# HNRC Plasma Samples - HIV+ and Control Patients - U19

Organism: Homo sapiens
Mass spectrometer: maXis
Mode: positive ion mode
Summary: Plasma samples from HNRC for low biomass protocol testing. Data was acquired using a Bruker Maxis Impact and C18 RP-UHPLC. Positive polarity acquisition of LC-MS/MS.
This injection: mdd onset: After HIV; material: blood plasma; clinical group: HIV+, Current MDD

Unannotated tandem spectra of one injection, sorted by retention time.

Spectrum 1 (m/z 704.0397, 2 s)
- 602.0209 | 20
- 622.0308 | 5
- 644.0126 | 100
- 645.0125 | 17
- 646.0159 | 7
- 685.9808 | 4

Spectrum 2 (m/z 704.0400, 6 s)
- 84.0800 | 8
- 602.0258 | 6
- 622.0180 | 6
- 644.0084 | 100
- 645.0099 | 13
- 685.9731 | 4

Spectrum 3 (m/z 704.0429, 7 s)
- 84.0809 | 8
- 582.0186 | 4
- 602.0314 | 10
- 622.0272 | 7
- 644.0110 | 100
- 645.0160 | 15
- 646.0007 | 4

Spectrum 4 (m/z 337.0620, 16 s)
- 132.0035 | 60
- 146.0186 | 49
- 175.0459 | 29
- 178.0082 | 30
- 203.0759 | 48
- 204.0241 | 72
- 233.0486 | 15
- 261.0456 | 14
- 279.0564 | 72
- 337.0619 | 100

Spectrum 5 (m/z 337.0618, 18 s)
- 110.0718 | 14
- 132.0019 | 12
- 152.0125 | 10
- 156.9810 | 14
- 169.0364 | 100
- 170.0401 | 8
- 174.9923 | 8
- 224.9906 | 8
- 279.0559 | 10
- 337.0607 | 15

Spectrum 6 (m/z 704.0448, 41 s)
- 84.0818 | 6
- 602.0142 | 11
- 644.0084 | 100
- 645.0153 | 19

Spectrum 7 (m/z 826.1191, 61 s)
- 188.0701 | 31
- 189.0766 | 2
- 205.0970 | 16
- 206.0970 | 3
- 540.0059 | 4
- 622.0294 | 100
- 623.0304 | 12
- 624.0304 | 2

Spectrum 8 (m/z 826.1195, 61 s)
- 188.0711 | 36
- 189.0760 | 3
- 205.0975 | 16
- 206.1044 | 2
- 622.0281 | 100
- 623.0291 | 13

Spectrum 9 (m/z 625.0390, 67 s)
- 393.9713 | 2
- 455.9884 | 2
- 475.9938 | 3
- 477.9887 | 4
- 540.0060 | 11
- 558.0162 | 4
- 622.0284 | 100
- 623.0317 | 19

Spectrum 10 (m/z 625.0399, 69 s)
- 393.9704 | 3
- 455.9874 | 2
- 475.9947 | 3
- 477.9902 | 5
- 540.0062 | 12
- 558.0175 | 4
- 622.0289 | 100
- 623.0320 | 19

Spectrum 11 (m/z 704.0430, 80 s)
- 84.0814 | 4
- 602.0182 | 10
- 622.0282 | 6
- 644.0096 | 100
- 645.0018 | 7
- 685.9798 | 5

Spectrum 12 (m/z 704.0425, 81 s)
- 602.0353 | 8
- 622.0322 | 5
- 644.0093 | 100
- 645.0153 | 24

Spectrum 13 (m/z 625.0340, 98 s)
- 393.9713 | 3
- 455.9888 | 2
- 475.9943 | 3
- 477.9904 | 4
- 540.0070 | 13
- 558.0181 | 4
- 622.0291 | 100
- 623.0323 | 19

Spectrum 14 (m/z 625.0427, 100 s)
- 393.9710 | 3
- 455.9893 | 2
- 475.9940 | 2
- 477.9897 | 5
- 540.0066 | 12
- 558.0172 | 3
- 622.0291 | 100
- 623.0316 | 18

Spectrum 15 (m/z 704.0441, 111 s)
- 80.9492 | 4
- 84.0814 | 4
- 602.0316 | 11
- 622.0342 | 6
- 643.9417 | 5
- 644.0108 | 100
- 645.0168 | 16
- 685.9758 | 6

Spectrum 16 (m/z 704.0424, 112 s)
- 84.0803 | 9
- 602.0219 | 14
- 603.0244 | 3
- 622.0264 | 4
- 644.0106 | 100
- 645.0189 | 11
- 685.9766 | 5

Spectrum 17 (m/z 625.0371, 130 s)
- 393.9706 | 3
- 413.9781 | 2
- 475.9940 | 3
- 477.9897 | 5
- 540.0062 | 12
- 558.0157 | 4
- 622.0289 | 100
- 623.0317 | 19

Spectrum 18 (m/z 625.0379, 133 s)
- 393.9715 | 3
- 455.9877 | 2
- 475.9947 | 3
- 477.9904 | 5
- 540.0066 | 12
- 558.0175 | 4
- 622.0291 | 100
- 623.0323 | 20

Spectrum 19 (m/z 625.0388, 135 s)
- 393.9713 | 3
- 455.9875 | 2
- 475.9945 | 2
- 477.9894 | 4
- 540.0065 | 12
- 558.0171 | 4
- 622.0288 | 100
- 623.0322 | 20

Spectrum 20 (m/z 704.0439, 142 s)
- 80.9476 | 4
- 84.9593 | 5
- 232.9795 | 5
- 582.0148 | 4
- 602.0219 | 12
- 603.0296 | 4
- 644.0089 | 100
- 645.0125 | 8

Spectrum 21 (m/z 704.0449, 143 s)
- 602.0266 | 6
- 644.0122 | 100
- 645.0098 | 11
- 646.0150 | 4

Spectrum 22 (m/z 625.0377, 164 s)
- 393.9699 | 3
- 455.9875 | 2
- 475.9934 | 3
- 477.9889 | 5
- 540.0062 | 12
- 558.0173 | 4
- 622.0284 | 100
- 623.0313 | 18

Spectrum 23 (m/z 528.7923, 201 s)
- 175.1181 | 8
- 187.1445 | 47
- 199.1065 | 8
- 251.1655 | 9
- 345.2246 | 10
- 355.7036 | 16
- 364.2144 | 100
- 364.7152 | 39
- 366.1769 | 9
- 528.7922 | 60

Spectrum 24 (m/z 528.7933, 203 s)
- 175.1171 | 20
- 187.1437 | 55
- 215.1375 | 11
- 229.1249 | 8
- 251.1680 | 9
- 355.7009 | 15
- 364.2141 | 100
- 364.7174 | 31
- 366.1753 | 15
- 528.7914 | 56

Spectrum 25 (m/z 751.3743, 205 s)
- 70.0660 | 5
- 175.1176 | 9
- 243.1347 | 4
- 261.0898 | 10
- 389.2502 | 4
- 500.2767 | 4
- 621.3421 | 4
- 621.8401 | 5
- 656.3268 | 4
- 751.3760 | 100

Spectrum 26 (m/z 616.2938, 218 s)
- 120.0819 | 19
- 187.0748 | 21
- 289.9452 | 15
- 393.9745 | 21
- 413.9777 | 24
- 475.9952 | 19
- 477.9899 | 63
- 540.0054 | 100
- 547.6818 | 37
- 558.0166 | 24

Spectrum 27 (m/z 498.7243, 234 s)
- 110.0705 | 18
- 120.0808 | 100
- 121.0847 | 6
- 166.0848 | 15
- 221.1048 | 5
- 334.1536 | 7
- 351.1414 | 6
- 352.1602 | 16
- 439.1938 | 5
- 496.2162 | 7

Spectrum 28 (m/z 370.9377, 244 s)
- 70.0670 | 6
- 84.0833 | 10
- 86.0991 | 6
- 120.0817 | 7
- 129.1025 | 7
- 168.0804 | 100
- 169.0844 | 16
- 209.0255 | 7
- 247.9265 | 7
- 317.6561 | 6

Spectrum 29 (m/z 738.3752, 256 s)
- 155.0833 | 15
- 269.1251 | 24
- 270.1098 | 22
- 280.1294 | 17
- 326.1711 | 25
- 389.1861 | 15
- 417.1813 | 9
- 434.2040 | 100
- 435.2058 | 25
- 644.0121 | 10

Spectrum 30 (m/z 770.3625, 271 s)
- 136.0761 | 100
- 147.1142 | 13
- 159.0932 | 20
- 279.0978 | 13
- 333.1917 | 16
- 336.1184 | 13
- 434.2391 | 18
- 451.1478 | 18
- 505.2762 | 16
- 691.3557 | 22

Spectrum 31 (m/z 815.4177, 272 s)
- 110.0719 | 55
- 225.0994 | 28
- 322.1153 | 37
- 340.1289 | 53
- 409.1472 | 26
- 427.1585 | 32
- 522.2280 | 18
- 714.3854 | 21
- 714.8908 | 18
- 815.4164 | 100

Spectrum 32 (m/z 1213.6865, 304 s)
- 169.1338 | 4
- 367.2381 | 4
- 381.2082 | 6
- 395.2328 | 10
- 439.2562 | 8
- 510.2650 | 8
- 591.3431 | 7
- 623.3445 | 8
- 819.4661 | 9
- 1213.6826 | 100

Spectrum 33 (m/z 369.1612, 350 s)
- 98.0061 | 100
- 138.0380 | 20
- 155.0274 | 67
- 156.0475 | 15
- 169.0802 | 14
- 187.0886 | 14
- 213.0694 | 16
- 250.1590 | 32
- 251.1626 | 8
- 284.1425 | 13

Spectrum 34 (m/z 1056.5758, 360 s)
- 86.0972 | 42
- 169.1341 | 100
- 197.1294 | 38
- 248.1243 | 27
- 367.2336 | 37
- 395.2280 | 53
- 439.2531 | 27
- 924.5012 | 28
- 924.8381 | 35
- 1056.5779 | 79

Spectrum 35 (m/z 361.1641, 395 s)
- 98.0061 | 46
- 117.0703 | 6
- 120.0808 | 4
- 140.0530 | 100
- 141.0562 | 8
- 142.0489 | 5
- 171.0951 | 18
- 197.0742 | 36
- 250.1595 | 21
- 268.1490 | 8

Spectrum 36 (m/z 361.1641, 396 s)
- 98.0061 | 52
- 117.0697 | 6
- 138.0376 | 8
- 140.0530 | 100
- 141.0560 | 10
- 171.0952 | 15
- 197.0744 | 31
- 250.1593 | 20
- 251.1628 | 5
- 268.1491 | 7

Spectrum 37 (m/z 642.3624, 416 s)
- 152.0717 | 13
- 170.0798 | 8
- 188.0919 | 32
- 220.0376 | 8
- 294.0727 | 8
- 339.2898 | 100
- 340.2949 | 21
- 540.3058 | 15
- 558.3188 | 34
- 559.3204 | 15

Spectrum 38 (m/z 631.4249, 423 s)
- 317.1794 | 37
- 318.1830 | 8
- 335.1899 | 100
- 336.1937 | 20
- 337.1929 | 4
- 353.2006 | 77
- 354.2036 | 16
- 355.2055 | 2
- 371.2073 | 3
- 595.3975 | 4

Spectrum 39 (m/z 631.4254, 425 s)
- 188.0921 | 7
- 317.1800 | 31
- 318.1860 | 8
- 335.1914 | 100
- 336.1985 | 16
- 337.1934 | 5
- 353.2006 | 81
- 354.2031 | 14
- 544.3260 | 4
- 555.1924 | 5

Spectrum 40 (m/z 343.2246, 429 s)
- 91.0556 | 57
- 120.0806 | 61
- 146.0983 | 67
- 160.1149 | 39
- 162.0922 | 81
- 192.1010 | 71
- 281.1878 | 40
- 298.2525 | 65
- 326.2487 | 100
- 327.2553 | 43

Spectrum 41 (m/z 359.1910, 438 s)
- 93.0715 | 6
- 123.0104 | 6
- 163.1464 | 6
- 183.0348 | 8
- 227.0585 | 9
- 229.0583 | 6
- 247.0621 | 7
- 341.1786 | 100
- 342.1857 | 23
- 359.1890 | 77

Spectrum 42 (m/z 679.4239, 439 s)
- 341.1790 | 73
- 342.1846 | 13
- 343.1916 | 5
- 359.1893 | 100
- 360.1919 | 21
- 361.2014 | 10
- 365.1752 | 3
- 377.1994 | 20
- 378.1987 | 6
- 379.2186 | 8

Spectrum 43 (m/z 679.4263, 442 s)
- 341.1783 | 100
- 342.1812 | 22
- 343.1877 | 10
- 359.1884 | 87
- 360.1945 | 21
- 361.2049 | 33
- 369.2370 | 6
- 377.2004 | 18
- 379.2169 | 22
- 639.2848 | 6

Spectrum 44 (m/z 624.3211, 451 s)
- 393.9710 | 2
- 475.9938 | 2
- 477.9902 | 4
- 540.0063 | 12
- 558.0179 | 4
- 622.0290 | 100

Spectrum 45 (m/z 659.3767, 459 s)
- 483.3452 | 100
- 484.3489 | 31
- 485.3553 | 6
- 486.3596 | 4
- 659.3799 | 23

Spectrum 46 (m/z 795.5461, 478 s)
- 795.4238 | 6
- 795.4748 | 5
- 795.5433 | 100

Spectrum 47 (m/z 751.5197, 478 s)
- 751.5176 | 100

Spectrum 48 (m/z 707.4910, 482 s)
- 644.0157 | 6
- 707.4911 | 100

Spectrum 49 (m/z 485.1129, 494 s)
- 95.0835 | 5
- 141.1261 | 5
- 153.1283 | 5
- 485.1127 | 100

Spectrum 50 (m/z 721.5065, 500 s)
- 274.0911 | 4
- 721.5085 | 100

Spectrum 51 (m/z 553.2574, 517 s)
- 97.1009 | 5
- 221.1511 | 6
- 361.2305 | 5
- 419.1823 | 8
- 550.6275 | 28
- 551.6393 | 10
- 553.2571 | 100

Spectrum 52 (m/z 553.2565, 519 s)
- 132.9914 | 5
- 179.1060 | 6
- 361.1738 | 6
- 361.2421 | 7
- 449.2606 | 6
- 550.6311 | 43
- 551.2880 | 5
- 551.6303 | 20
- 553.2560 | 100

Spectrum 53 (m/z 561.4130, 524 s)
- 247.1681 | 4
- 282.1789 | 4
- 337.2352 | 12
- 338.2388 | 4
- 339.2514 | 7
- 375.2253 | 5
- 559.3510 | 5
- 559.3928 | 20
- 561.4130 | 100

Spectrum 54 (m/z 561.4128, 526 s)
- 80.9474 | 3
- 273.2533 | 3
- 337.2290 | 11
- 339.2547 | 4
- 559.4041 | 11
- 561.4116 | 100

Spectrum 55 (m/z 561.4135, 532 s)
- 281.1724 | 5
- 283.1873 | 1
- 337.2363 | 8
- 338.2442 | 1
- 339.2510 | 3
- 543.4015 | 3
- 558.3862 | 2
- 559.1295 | 4
- 559.3961 | 8
- 561.4137 | 100

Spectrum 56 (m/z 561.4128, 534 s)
- 281.1733 | 6
- 282.1728 | 4
- 283.1841 | 8
- 337.2352 | 4
- 339.2498 | 12
- 559.1309 | 100
- 559.4006 | 9
- 561.4130 | 98

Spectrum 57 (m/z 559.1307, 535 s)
- 281.1702 | 11
- 287.0061 | 3
- 301.0657 | 5
- 339.2505 | 4
- 355.0735 | 4
- 356.0696 | 3
- 357.0689 | 6
- 358.0669 | 3
- 557.3839 | 7
- 559.1336 | 100

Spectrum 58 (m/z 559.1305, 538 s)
- 199.1514 | 8
- 247.1682 | 10
- 281.1700 | 10
- 283.1895 | 8
- 337.2351 | 6
- 339.2497 | 19
- 557.3777 | 22
- 557.4266 | 6
- 557.4625 | 8
- 559.1321 | 100

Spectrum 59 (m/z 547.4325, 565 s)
- 99.0829 | 15
- 131.0865 | 15
- 137.1333 | 22
- 165.0913 | 16
- 177.1269 | 26
- 184.8890 | 22
- 398.3177 | 15
- 544.4057 | 68
- 545.4147 | 100
- 547.4247 | 35

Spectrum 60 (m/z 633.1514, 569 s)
- 223.0646 | 7
- 225.0601 | 5
- 286.0116 | 3
- 299.0637 | 3
- 301.0624 | 3
- 355.0701 | 6
- 356.0701 | 4
- 357.0699 | 11
- 358.0694 | 3
- 633.1505 | 100

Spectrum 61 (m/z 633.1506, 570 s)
- 223.0636 | 5
- 225.0473 | 6
- 285.0086 | 3
- 301.0615 | 4
- 355.0673 | 4
- 356.0715 | 6
- 357.0675 | 12
- 358.0688 | 5
- 361.0253 | 3
- 633.1505 | 100

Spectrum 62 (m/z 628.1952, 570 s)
- 223.0635 | 54
- 225.0439 | 32
- 267.0007 | 22
- 285.0105 | 45
- 299.0612 | 49
- 300.0602 | 18
- 355.0716 | 100
- 356.0695 | 45
- 357.0683 | 24
- 359.0289 | 26

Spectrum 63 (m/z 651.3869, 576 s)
- 104.9921 | 4
- 132.9866 | 3
- 221.0022 | 6
- 223.0183 | 6
- 371.1696 | 4
- 372.1806 | 3
- 373.1723 | 4
- 391.1967 | 4
- 613.4351 | 4
- 651.3865 | 100

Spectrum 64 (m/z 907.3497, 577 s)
- 515.1989 | 1
- 651.3859 | 1
- 886.3691 | 1
- 887.3740 | 1
- 907.3515 | 100

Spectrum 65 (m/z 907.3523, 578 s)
- 386.3628 | 2
- 651.3749 | 3
- 739.3921 | 2
- 887.3752 | 2
- 907.3475 | 100

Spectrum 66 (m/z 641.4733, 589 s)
- 242.8461 | 3
- 284.8163 | 4
- 325.2104 | 5
- 359.2216 | 11
- 360.2158 | 3
- 361.2335 | 100
- 362.2353 | 27
- 363.2395 | 5
- 639.4595 | 8
- 641.4709 | 49

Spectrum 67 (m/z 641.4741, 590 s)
- 179.1481 | 3
- 284.8118 | 4
- 343.2326 | 3
- 359.2159 | 12
- 361.2347 | 100
- 362.2370 | 22
- 363.2477 | 3
- 639.4637 | 9
- 641.4752 | 55

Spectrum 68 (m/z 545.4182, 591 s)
- 177.0948 | 6
- 184.8920 | 6
- 263.1605 | 8
- 265.1777 | 49
- 266.1790 | 9
- 543.4263 | 8
- 545.4175 | 100

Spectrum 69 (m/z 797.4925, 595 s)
- 292.1517 | 40
- 380.1645 | 15
- 422.2157 | 61
- 423.2162 | 14
- 678.4544 | 100
- 679.4543 | 30
- 680.4599 | 11
- 704.4329 | 18
- 705.4367 | 21
- 797.4973 | 20

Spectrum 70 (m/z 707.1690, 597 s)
- 223.0660 | 4
- 287.0101 | 4
- 299.0599 | 4
- 355.0696 | 7
- 356.0696 | 8
- 357.0690 | 10
- 359.0275 | 4
- 361.0292 | 5
- 373.0991 | 4
- 707.1688 | 100

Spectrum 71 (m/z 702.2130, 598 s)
- 223.0635 | 31
- 285.0105 | 19
- 299.0626 | 36
- 355.0704 | 100
- 356.0723 | 33
- 357.0684 | 16
- 359.0287 | 33
- 360.0280 | 15
- 371.0997 | 24
- 429.0901 | 20

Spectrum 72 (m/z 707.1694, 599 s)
- 223.0627 | 5
- 285.0092 | 3
- 299.0648 | 4
- 301.0573 | 4
- 355.0688 | 9
- 356.0694 | 6
- 357.0684 | 7
- 361.0299 | 3
- 373.1006 | 3
- 707.1683 | 100

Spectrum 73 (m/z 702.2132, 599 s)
- 223.0636 | 42
- 285.0099 | 28
- 299.0621 | 48
- 300.0621 | 16
- 355.0689 | 100
- 356.0701 | 37
- 357.0650 | 18
- 359.0287 | 34
- 371.1023 | 19
- 429.0898 | 22

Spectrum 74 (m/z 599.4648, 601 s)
- 97.0995 | 10
- 125.0983 | 10
- 153.1272 | 8
- 163.1507 | 11
- 263.2354 | 14
- 281.2468 | 21
- 299.2563 | 19
- 561.4916 | 8
- 597.4479 | 37
- 599.4634 | 100

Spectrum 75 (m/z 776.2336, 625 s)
- 223.0639 | 31
- 281.0528 | 15
- 285.0114 | 18
- 299.0624 | 45
- 355.0704 | 100
- 356.0737 | 42
- 357.0708 | 23
- 359.0295 | 37
- 371.1010 | 40
- 429.0859 | 22

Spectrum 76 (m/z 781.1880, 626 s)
- 223.0642 | 6
- 299.0630 | 5
- 301.0612 | 5
- 355.0704 | 13
- 356.0695 | 8
- 357.0677 | 14
- 359.0250 | 4
- 371.0993 | 4
- 373.0954 | 4
- 781.1882 | 100

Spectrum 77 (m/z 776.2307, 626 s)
- 223.0641 | 33
- 281.0516 | 15
- 285.0101 | 20
- 299.0622 | 47
- 355.0708 | 100
- 356.0704 | 40
- 357.0672 | 19
- 359.0281 | 30
- 371.1018 | 35
- 429.0894 | 24

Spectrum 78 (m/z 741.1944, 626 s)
- 149.0449 | 36
- 167.0553 | 21
- 225.0424 | 26
- 239.0966 | 30
- 281.0512 | 38
- 299.0618 | 100
- 355.0684 | 23
- 359.0277 | 56
- 360.0292 | 21
- 415.0351 | 23

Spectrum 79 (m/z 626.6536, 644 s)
- 190.8999 | 11
- 285.0098 | 5
- 355.0686 | 6
- 430.0956 | 5
- 478.9914 | 7
- 541.0084 | 11
- 542.0109 | 7
- 623.0294 | 100
- 624.0355 | 79
- 625.0342 | 13

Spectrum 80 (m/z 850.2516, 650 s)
- 223.0634 | 17
- 285.0111 | 15
- 299.0625 | 28
- 355.0691 | 100
- 356.0701 | 27
- 357.0674 | 21
- 359.0287 | 27
- 371.1013 | 34
- 372.1018 | 13
- 429.0880 | 23

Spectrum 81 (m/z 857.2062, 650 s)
- 299.0617 | 8
- 355.0708 | 9
- 356.0715 | 15
- 357.0703 | 35
- 358.0717 | 14
- 359.0661 | 10
- 373.0982 | 11
- 432.0879 | 10
- 855.2095 | 100
- 857.2065 | 90

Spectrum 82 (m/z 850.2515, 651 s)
- 223.0637 | 23
- 285.0099 | 16
- 299.0632 | 33
- 355.0702 | 100
- 356.0714 | 33
- 357.0681 | 17
- 359.0290 | 33
- 371.1023 | 37
- 429.0905 | 25
- 445.1209 | 13

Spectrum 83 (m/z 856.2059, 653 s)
- 223.0650 | 26
- 299.0639 | 24
- 355.0700 | 51
- 356.0694 | 42
- 357.0685 | 47
- 358.0669 | 25
- 359.0278 | 19
- 361.0265 | 16
- 373.0988 | 18
- 856.2052 | 100

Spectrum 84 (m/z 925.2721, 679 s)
- 223.0651 | 16
- 285.0104 | 15
- 299.0622 | 28
- 355.0707 | 100
- 356.0727 | 32
- 357.0676 | 22
- 359.0287 | 33
- 371.1023 | 43
- 372.1016 | 14
- 429.0887 | 32

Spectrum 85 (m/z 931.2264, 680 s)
- 355.0693 | 52
- 356.0688 | 27
- 357.0698 | 56
- 358.0695 | 21
- 371.1035 | 18
- 372.1022 | 17
- 374.0977 | 18
- 431.0830 | 25
- 929.2273 | 100
- 931.2226 | 87

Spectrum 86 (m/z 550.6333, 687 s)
- 80.9474 | 4
- 174.9975 | 4
- 197.0779 | 4
- 223.0931 | 5
- 267.1173 | 4
- 298.3484 | 6
- 355.0739 | 4
- 550.6283 | 100

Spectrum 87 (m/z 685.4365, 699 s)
- 685.4359 | 100
- 685.5442 | 1

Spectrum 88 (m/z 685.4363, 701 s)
- 685.4360 | 100

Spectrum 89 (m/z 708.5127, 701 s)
- 439.2054 | 18
- 495.2668 | 96
- 496.2733 | 30
- 551.3293 | 100
- 552.3303 | 40
- 607.3917 | 88
- 608.3925 | 36
- 609.3972 | 12
- 663.4509 | 86
- 664.4565 | 43

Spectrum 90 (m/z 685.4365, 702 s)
- 685.4360 | 100

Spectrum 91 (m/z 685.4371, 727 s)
- 90.9761 | 5
- 132.9876 | 5
- 135.0053 | 5
- 156.9896 | 4
- 216.9249 | 9
- 225.0413 | 4
- 237.1101 | 5
- 239.0990 | 6
- 359.0291 | 6
- 685.4363 | 100

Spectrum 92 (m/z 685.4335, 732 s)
- 80.9492 | 7
- 90.9790 | 6
- 132.9880 | 16
- 135.0073 | 10
- 163.0004 | 6
- 193.0804 | 6
- 216.9209 | 14
- 226.9560 | 7
- 685.4373 | 100

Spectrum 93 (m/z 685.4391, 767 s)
- 107.9663 | 6
- 135.0012 | 6
- 147.0045 | 8
- 156.9871 | 5
- 158.9634 | 14
- 216.9200 | 7
- 226.9547 | 20
- 237.1134 | 8
- 685.4343 | 100

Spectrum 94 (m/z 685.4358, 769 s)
- 64.9765 | 5
- 90.9784 | 6
- 132.9877 | 9
- 135.0001 | 7
- 158.9627 | 16
- 226.9442 | 7
- 243.0860 | 5
- 685.4344 | 100

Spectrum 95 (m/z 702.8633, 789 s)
- 90.9770 | 6
- 158.9635 | 25
- 226.9519 | 100
- 227.9541 | 4
- 228.9547 | 2
- 294.9370 | 6
- 362.9258 | 20
- 430.9121 | 4

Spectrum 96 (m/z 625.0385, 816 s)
- 393.9718 | 2
- 455.9871 | 2
- 475.9928 | 3
- 477.9899 | 4
- 540.0059 | 12
- 558.0170 | 4
- 622.0291 | 100
- 623.0317 | 19

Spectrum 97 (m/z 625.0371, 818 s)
- 393.9704 | 3
- 455.9885 | 3
- 475.9955 | 2
- 477.9895 | 4
- 540.0067 | 12
- 558.0181 | 4
- 622.0292 | 100
- 623.0319 | 19

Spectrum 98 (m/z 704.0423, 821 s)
- 602.0197 | 16
- 622.0195 | 5
- 644.0128 | 100
- 645.0099 | 20
- 646.0221 | 6

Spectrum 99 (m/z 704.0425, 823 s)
- 582.0126 | 5
- 602.0265 | 11
- 643.9389 | 6
- 644.0109 | 100
- 645.0103 | 11

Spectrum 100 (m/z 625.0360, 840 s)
- 393.9706 | 2
- 455.9876 | 2
- 475.9936 | 2
- 477.9900 | 4
- 540.0060 | 12
- 558.0165 | 4
- 622.0289 | 100
- 623.0319 | 19
